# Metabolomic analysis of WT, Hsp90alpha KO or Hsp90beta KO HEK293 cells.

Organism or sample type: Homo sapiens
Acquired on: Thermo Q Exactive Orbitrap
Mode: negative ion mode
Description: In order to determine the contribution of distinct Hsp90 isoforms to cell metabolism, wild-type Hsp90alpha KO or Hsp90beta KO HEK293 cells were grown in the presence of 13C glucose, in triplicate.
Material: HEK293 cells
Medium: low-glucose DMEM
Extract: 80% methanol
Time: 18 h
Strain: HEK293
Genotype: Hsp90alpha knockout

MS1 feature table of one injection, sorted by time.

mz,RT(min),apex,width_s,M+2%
95.976,10.72,1.9e5,27,-
170.057,10.72,1.0e5,15,-
123.056,10.72,7.5e4,9,-
179.046,10.72,7.2e4,24,-
292.090,10.74,3.1e5,19,-
348.087,10.74,2.7e5,14,-
346.092,10.74,1.5e5,13,-
263.125,10.74,1.4e5,11,-
217.063,10.74,1.2e5,11,-
152.884,10.74,8.6e4,25,-
260.979,10.74,7.4e4,6,-
121.039,10.74,6.6e4,7,-
169.062,10.74,5.5e4,40,-
220.887,10.74,5.3e4,21,-
77.527,10.74,5.2e4,5,-
432.129,10.76,3.7e5,12,-
105.032,10.76,2.3e5,15,-
163.991,10.76,2.1e5,11,-
213.936,10.76,1.2e5,9,-
294.087,10.76,1.2e5,23,-
263.071,10.76,1.1e5,13,-
162.077,10.76,1.1e5,11,-
335.096,10.76,9.9e4,11,-
327.087,10.76,8.2e4,7,-
91.031,10.76,6.8e4,20,-
128.030,10.76,6.3e4,13,-
166.051,10.76,5.7e4,44,-
145.019,10.76,5.3e4,11,-
350.094,10.76,5.1e4,7,-
141.056,10.76,4.8e4,8,-
389.126,10.78,2.1e5,23,-
293.099,10.78,1.1e5,12,-
150.887,10.78,9.9e4,7,-
376.101,10.78,9.6e4,8,-
178.062,10.78,8.1e4,41,-
215.932,10.78,6.8e4,9,-
175.085,10.78,5.6e4,6,-
140.072,10.78,5.5e4,12,-
188.093,10.78,5.3e4,17,-
152.030,10.80,3.4e5,9,-
150.023,10.80,2.3e5,11,-
275.082,10.80,1.9e5,9,-
299.119,10.80,1.8e5,9,-
267.072,10.80,1.7e5,11,-
156.066,10.80,1.3e5,50,-
407.124,10.80,7.3e4,15,-
157.062,10.80,5.3e4,18,-
152.046,10.80,5.3e4,21,-
104.043,10.80,5.1e4,6,-
307.073,10.82,2.6e5,8,-
277.991,10.82,1.4e5,7,-
127.004,10.82,8.5e4,41,-
382.121,10.82,8.4e4,11,-
279.068,10.82,7.5e4,7,-
187.061,10.82,6.3e4,13,-
116.929,10.82,6.1e4,14,-
435.119,10.82,5.7e4,8,-
134.025,10.82,5.2e4,9,-
179.066,10.84,3.1e5,14,-
277.071,10.84,2.4e5,9,-
461.057,10.84,1.4e5,11,-
220.093,10.84,1.4e5,34,-
845.185,10.84,8.6e4,8,-
664.122,10.84,7.4e4,13,-
275.089,10.84,4.6e4,8,-
182.046,10.84,4.4e4,13,-
198.108,10.86,2.7e5,8,-
459.060,10.86,2.7e5,9,-
192.088,10.86,2.1e5,9,-
202.072,10.86,1.2e5,12,-
302.065,10.86,9.8e4,11,-
382.032,10.86,7.6e4,8,-
154.051,10.86,7.3e4,30,-
309.109,10.86,6.8e4,11,-
140.047,10.86,5.4e4,33,-
349.066,10.88,3.8e5,16,-
78.959,10.88,3.8e5,5,-
168.034,10.88,1.3e5,7,-
275.118,10.88,1.3e5,12,-
642.131,10.88,1.2e5,8,-
291.077,10.88,9.2e4,7,-
644.128,10.88,8.9e4,6,-
171.078,10.88,6.4e4,9,-
94.030,10.88,6.3e4,33,-
155.002,10.90,2.7e5,32,-
271.105,10.90,1.4e5,13,-
116.972,10.90,1.3e5,54,-
249.055,10.90,9.3e4,12,-
121.039,10.90,6.8e4,13,-
128.072,10.90,6.0e4,13,-
825.204,10.90,5.6e4,11,-
260.125,10.90,5.1e4,8,-
169.025,10.90,5.0e4,7,-
242.114,10.90,5.0e4,7,-
99.045,10.90,4.7e4,15,-
148.052,10.92,2.4e5,15,-
312.823,10.92,2.4e5,47,-
299.100,10.92,1.5e5,12,-
192.018,10.92,1.1e5,15,-
184.061,10.92,7.6e4,42,-
247.093,10.92,6.5e4,7,-
241.217,10.92,6.3e4,28,-
135.895,10.92,5.7e4,11,-
173.045,10.92,5.3e4,9,-
239.129,10.92,4.3e4,9,-
139.040,10.92,4.2e4,16,-
119.039,10.92,4.1e4,14,-
234.158,10.92,3.9e4,8,-
218.021,10.94,1.2e5,11,-
198.061,10.94,1.1e5,6,-
200.068,10.94,1.0e5,15,-
461.140,10.94,9.3e4,9,-
70.470,10.94,9.1e4,11,-
250.103,10.94,8.9e4,7,-
269.098,10.94,8.3e4,11,-
258.006,10.94,8.0e4,7,-
455.120,10.94,6.3e4,11,-
332.352,10.94,5.7e4,7,-
153.959,10.94,5.1e4,6,-
988.298,10.96,1.2e5,8,-
624.143,10.96,1.2e5,13,-
171.981,10.96,7.8e4,12,-
184.152,10.96,5.7e4,6,-
159.103,10.96,5.6e4,12,-
178.051,10.96,5.5e4,12,-
425.162,10.96,5.2e4,9,-
270.102,10.96,5.1e4,21,-
803.224,10.98,3.8e5,11,73
287.101,10.98,2.7e5,14,-
169.040,10.98,2.3e5,13,-
220.028,10.98,1.8e5,6,-
219.033,10.98,1.8e5,13,-
124.004,10.98,9.9e4,20,-
245.054,10.98,9.8e4,8,-
155.071,10.98,9.7e4,28,-
950.321,10.98,8.3e4,9,-
769.243,10.98,7.7e4,8,-
185.118,10.98,7.4e4,32,-
95.961,10.98,7.1e4,7,-
243.077,11.00,2.7e5,13,-
767.246,11.00,2.5e5,13,-
529.122,11.00,2.5e5,12,-
986.300,11.00,1.4e5,12,-
220.021,11.00,1.0e5,6,-
182.059,11.00,9.9e4,7,-
169.087,11.00,9.4e4,33,-
150.002,11.00,8.7e4,7,-
807.219,11.00,7.8e4,8,-
139.051,11.00,7.5e4,27,-
122.033,11.00,6.5e4,11,-
149.024,11.00,6.4e4,7,-
101.741,11.00,6.2e4,5,-
183.103,11.00,6.0e4,11,-
138.031,11.00,5.7e4,25,-
257.091,11.02,1.6e5,14,-
441.072,11.02,1.6e5,13,-
334.126,11.02,1.1e5,15,-
151.061,11.02,1.0e5,26,-
411.130,11.02,8.1e4,6,-
179.035,11.02,7.9e4,43,-
199.134,11.02,6.0e4,15,-
90.516,11.02,5.7e4,5,-
213.026,11.02,5.4e4,21,-
140.024,11.02,3.4e4,9,-
331.000,11.02,3.1e4,6,-
165.030,11.04,2.6e5,422,-
608.214,11.04,1.2e5,7,-
280.036,11.04,1.2e5,12,-
190.004,11.04,6.7e4,8,-
84.852,11.04,6.6e4,7,-
109.977,11.04,6.1e4,9,-
140.868,11.04,5.6e4,5,-
79.704,11.04,3.6e4,11,-
556.137,11.04,3.6e4,5,-
231.006,11.04,3.1e4,8,-
242.093,11.05,3.4e5,9,-
168.051,11.05,3.4e5,9,-
337.094,11.05,3.2e5,11,-
73.029,11.05,2.1e5,44,-
250.145,11.05,1.9e5,436,-
185.155,11.05,1.2e5,22,-
256.236,11.05,1.1e5,29,-
509.809,11.05,6.4e4,6,-
324.083,11.05,6.1e4,6,-
229.060,11.05,3.8e4,8,-
89.007,11.05,3.6e4,18,-
708.194,11.07,3.9e5,11,46
891.271,11.07,3.0e5,8,37
672.214,11.07,2.0e5,12,-
342.053,11.07,1.3e5,12,-
855.291,11.07,1.0e5,8,-
97.167,11.07,9.3e4,5,-
187.061,11.07,7.0e4,4,-
373.070,11.07,6.9e4,9,-
161.036,11.07,6.6e4,32,-
203.912,11.07,3.9e4,7,-
211.134,11.07,3.5e4,8,-
135.020,11.07,3.3e4,7,-
306.100,11.09,3.6e5,14,-
525.119,11.09,3.3e5,13,-
241.012,11.09,2.9e5,19,-
305.936,11.09,1.3e5,14,-
527.116,11.09,1.1e5,11,-
254.078,11.09,1.1e5,12,-
399.261,11.09,1.0e5,6,-
131.448,11.09,8.9e4,5,-
107.053,11.09,6.8e4,15,-
284.267,11.09,6.7e4,27,-
76.521,11.11,3.9e5,8,-
304.061,11.11,1.6e5,12,-
159.066,11.11,1.6e5,93,-
87.011,11.11,1.4e5,6,-
157.025,11.11,1.0e5,5,-
102.028,11.11,7.9e4,15,-
193.026,11.11,7.8e4,21,-
177.034,11.11,7.2e4,13,-
180.066,11.11,6.7e4,9,-
979.318,11.13,2.9e5,9,23
321.087,11.13,2.3e5,32,-
300.087,11.13,8.3e4,6,-
167.046,11.13,8.2e4,7,-
228.099,11.13,7.6e4,12,-
218.103,11.13,7.0e4,12,-
644.181,11.13,6.4e4,12,-
139.017,11.13,5.2e4,8,-
87.045,11.13,4.9e4,19,-
171.077,11.13,4.0e4,11,-
87.055,11.13,3.4e4,8,-
99.009,11.15,1.9e5,72,-
171.103,11.15,1.7e5,35,-
127.019,11.15,9.2e4,5,-
129.031,11.15,8.1e4,34,-
150.020,11.15,7.4e4,7,-
653.145,11.15,7.1e4,6,-
318.077,11.15,6.9e4,14,-
311.093,11.15,6.2e4,8,-
160.007,11.15,4.1e4,9,-
76.521,11.17,4.2e5,8,-
548.154,11.17,1.5e5,8,-
143.046,11.17,1.2e5,12,-
176.039,11.17,7.6e4,5,-
259.036,11.17,6.6e4,8,-
127.021,11.19,1.3e5,6,-
331.072,11.19,1.1e5,13,-
128.040,11.19,8.7e4,7,-
171.981,11.19,8.7e4,6,-
157.062,11.19,7.9e4,6,-
270.076,11.19,7.3e4,20,-
554.118,11.19,3.9e4,9,-
85.203,11.21,1.7e5,6,-
100.004,11.21,1.7e5,44,-
635.147,11.21,1.5e5,11,-
83.025,11.21,1.4e5,28,-
123.020,11.21,1.2e5,55,-
280.104,11.21,1.2e5,7,-
307.061,11.21,1.2e5,8,-
511.124,11.21,1.0e5,13,-
250.093,11.21,4.0e4,12,-
365.088,11.23,2.6e5,8,-
304.115,11.23,1.0e5,5,-
206.001,11.23,1.0e5,16,-
182.022,11.23,9.8e4,9,-
131.045,11.25,2.1e5,6,-
819.275,11.25,1.9e5,8,-
146.072,11.25,1.8e5,11,-
132.048,11.25,1.1e5,7,-
389.151,11.25,6.5e4,6,-
146.094,11.27,3.7e5,16,-
168.028,11.27,1.6e5,18,-
659.236,11.27,1.5e5,11,-
301.080,11.27,1.4e5,11,-
129.031,11.27,1.2e5,15,-
146.007,11.27,1.1e5,5,-
80.280,11.27,6.5e4,8,-
84.325,11.27,5.2e4,5,-
148.004,11.27,4.9e4,11,-
204.004,11.29,3.5e5,18,-
81.097,11.29,1.9e5,6,-
431.091,11.29,1.8e5,16,-
338.066,11.29,1.5e5,15,-
81.095,11.29,1.3e5,5,-
80.279,11.29,4.7e4,9,-
142.051,11.31,3.3e5,436,-
228.049,11.31,3.0e5,15,-
149.049,11.31,2.4e5,11,-
475.111,11.31,1.6e5,13,-
403.060,11.31,1.3e5,13,-
343.091,11.31,1.1e5,11,-
190.063,11.31,7.2e4,8,-
80.283,11.31,6.2e4,8,-
459.086,11.31,4.6e4,9,-
244.022,11.33,2.6e5,15,-
221.066,11.33,1.2e5,31,-
176.038,11.33,1.2e5,9,-
404.053,11.33,1.1e5,9,-
274.104,11.33,5.7e4,9,-
277.114,11.33,5.3e4,13,-
229.083,11.35,3.1e5,13,-
122.025,11.35,2.5e5,128,-
81.098,11.35,2.0e5,8,-
316.125,11.35,1.4e5,7,-
79.956,11.35,9.5e4,8,-
73.022,11.35,5.0e4,8,-
267.066,11.35,4.3e4,13,-
193.035,11.37,2.9e5,16,-
148.045,11.37,2.7e5,12,-
199.038,11.37,1.5e5,11,-
206.077,11.37,1.4e5,8,-
782.242,11.37,1.4e5,13,-
455.095,11.37,1.3e5,8,-
579.149,11.39,1.6e5,9,-
461.115,11.39,1.5e5,8,-
99.020,11.39,1.5e5,8,-
185.057,11.39,1.4e5,11,-
125.036,11.39,1.0e5,18,-
244.014,11.39,4.4e4,16,-
313.171,11.39,4.0e4,6,-
469.126,11.41,3.3e5,14,-
135.045,11.41,2.3e5,58,-
196.028,11.41,1.5e5,11,-
776.222,11.41,1.2e5,11,-
245.971,11.41,8.2e4,12,-
585.170,11.41,8.0e4,9,-
100.040,11.41,7.4e4,12,-
598.163,11.41,6.9e4,6,-
331.046,11.41,6.7e4,13,-
601.132,11.41,6.4e4,6,-
126.905,11.41,3.2e4,13,-
272.054,11.43,3.3e5,13,-
94.991,11.43,3.3e5,60,-
112.004,11.43,1.5e5,370,-
363.098,11.43,1.4e5,8,-
162.419,11.43,1.3e5,6,-
144.992,11.43,9.4e4,32,-
141.056,11.43,9.1e4,31,-
87.045,11.43,8.9e4,15,-
154.051,11.43,8.4e4,14,-
171.981,11.43,6.9e4,16,-
79.956,11.43,6.0e4,8,-
91.031,11.43,3.9e4,6,-
100.004,11.45,1.4e5,16,-
462.149,11.45,1.0e5,8,-
327.097,11.45,9.5e4,14,-
351.072,11.45,7.7e4,14,-
116.043,11.45,7.0e4,34,-
97.041,11.45,6.5e4,52,-
125.044,11.45,6.2e4,14,-
300.103,11.47,3.1e5,8,-
257.078,11.47,2.1e5,13,-
245.078,11.47,1.9e5,9,-
86.025,11.47,9.9e4,17,-
126.056,11.47,9.1e4,14,-
284.267,11.47,7.7e4,14,-
199.134,11.47,7.1e4,7,-
183.005,11.47,6.7e4,32,-
402.125,11.47,4.0e4,5,-
213.150,11.47,3.4e4,6,-
221.077,11.48,3.1e5,13,-
132.071,11.48,2.4e5,17,-
279.083,11.48,1.7e5,11,-
131.071,11.48,1.7e5,60,-
119.940,11.48,1.4e5,7,-
151.051,11.48,1.1e5,39,-
191.056,11.48,1.1e5,13,-
165.041,11.48,8.3e4,19,-
304.075,11.48,7.2e4,7,-
88.988,11.48,6.3e4,14,-
287.038,11.48,3.8e4,7,-
644.166,11.48,3.5e4,9,-
247.032,11.50,3.0e5,14,-
448.134,11.50,2.2e5,8,-
164.072,11.50,2.1e5,90,-
450.173,11.50,1.5e5,13,-
96.009,11.50,1.2e5,9,-
441.079,11.50,1.0e5,7,-
117.010,11.50,9.9e4,8,-
410.027,11.50,9.4e4,20,-
107.053,11.50,7.2e4,8,-
171.077,11.50,4.1e4,19,-
116.026,11.50,3.7e4,6,-
767.122,11.50,3.7e4,7,-
130.090,11.50,3.1e4,8,-
275.089,11.52,3.1e5,13,-
265.067,11.52,2.9e5,12,-
230.007,11.52,1.7e5,18,-
136.041,11.52,1.6e5,27,-
383.551,11.52,9.5e4,9,-
300.086,11.52,8.4e4,7,-
99.045,11.52,7.5e4,29,-
135.945,11.52,7.3e4,11,-
128.072,11.52,3.9e4,13,-
283.264,11.54,3.2e5,413,-
99.009,11.54,2.1e5,11,-
78.959,11.54,1.3e5,13,-
159.030,11.54,1.2e5,30,-
72.009,11.54,1.1e5,7,-
277.095,11.54,9.6e4,11,-
155.071,11.54,9.5e4,19,-
483.078,11.54,8.3e4,9,-
149.024,11.54,8.1e4,19,-
